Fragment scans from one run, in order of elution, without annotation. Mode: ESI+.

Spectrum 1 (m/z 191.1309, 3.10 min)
(59.0500,3), (91.0548,6), (115.0546,3), (117.0702,22), (133.0889,5), (134.0966,100), (135.1000,6), (174.1281,4)

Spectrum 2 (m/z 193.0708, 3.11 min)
(91.0549,7), (115.0561,5), (117.0702,26), (133.0905,5), (134.0966,100), (135.1000,11), (174.1304,5)

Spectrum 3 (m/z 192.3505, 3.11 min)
(91.0558,5), (115.0560,4), (117.0703,21), (133.0892,7), (134.0966,100), (135.1003,11), (174.1302,4)

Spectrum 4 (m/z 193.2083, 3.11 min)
(91.0550,7), (115.0560,6), (117.0702,23), (118.0742,3), (133.0904,6), (134.0966,100), (135.0999,12)

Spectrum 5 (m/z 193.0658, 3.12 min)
(91.0558,4), (115.0554,2), (117.0702,21), (133.0902,5), (134.0966,100), (135.0999,10), (174.1301,6)

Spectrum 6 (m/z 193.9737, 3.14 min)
(117.0702,12), (118.0742,2), (133.0902,3), (134.0966,46), (135.1003,9), (174.1302,3), (192.1383,100)

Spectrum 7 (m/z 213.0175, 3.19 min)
(84.9603,100), (88.0762,30), (88.9531,86), (99.0452,4), (102.9718,18), (106.9635,23), (125.9877,21), (129.9796,10), (132.9038,4), (135.1180,4), (143.9967,38), (147.9918,19), (158.0290,3), (162.0090,6), (195.1241,4)

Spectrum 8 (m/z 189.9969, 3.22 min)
(58.0659,3), (59.0499,3), (82.0142,2), (86.9931,3), (91.0547,4), (100.0248,7), (105.0035,3), (110.0089,6), (117.0700,18), (119.0855,2), (124.9595,2), (128.0193,53), (133.0888,5), (134.0964,100), (146.0296,11), (149.0235,2), (151.0358,3), (164.9832,8), (166.9813,11), (174.1277,5)

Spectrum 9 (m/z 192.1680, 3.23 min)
(58.0664,2), (59.0505,4), (82.0151,3), (86.9942,3), (91.0557,5), (100.0259,5), (110.0092,5), (115.0559,3), (117.0715,22), (128.0194,30), (129.0219,3), (130.0181,3), (133.0888,7), (134.0965,100), (135.1001,12), (146.0300,5), (174.1283,4)

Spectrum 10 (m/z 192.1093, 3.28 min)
(58.0663,3), (59.0504,4), (82.0151,3), (86.9941,3), (91.0549,5), (100.0247,7), (105.0046,3), (110.0091,7), (117.0701,22), (118.0741,2), (128.0193,43), (129.0221,6), (130.0167,5), (133.0887,5), (134.0964,100), (135.0998,11), (146.0299,8), (174.1300,4)

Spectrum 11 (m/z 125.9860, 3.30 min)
(58.0665,3), (81.0712,18), (84.9612,35), (102.9715,5), (109.0662,4), (120.9826,3), (124.0410,12), (124.0783,14), (124.0886,100)

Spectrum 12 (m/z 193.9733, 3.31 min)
(59.0504,3), (89.0612,4), (91.0558,4), (100.0258,4), (110.0101,3), (117.0701,14), (118.0746,3), (128.0194,21), (129.0206,6), (130.0184,8), (133.0898,3), (134.0965,56), (135.0997,8), (146.0315,4), (174.1290,2), (192.1131,3), (192.1381,100)

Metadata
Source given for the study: Law enforcement seizures, Powder
Preparation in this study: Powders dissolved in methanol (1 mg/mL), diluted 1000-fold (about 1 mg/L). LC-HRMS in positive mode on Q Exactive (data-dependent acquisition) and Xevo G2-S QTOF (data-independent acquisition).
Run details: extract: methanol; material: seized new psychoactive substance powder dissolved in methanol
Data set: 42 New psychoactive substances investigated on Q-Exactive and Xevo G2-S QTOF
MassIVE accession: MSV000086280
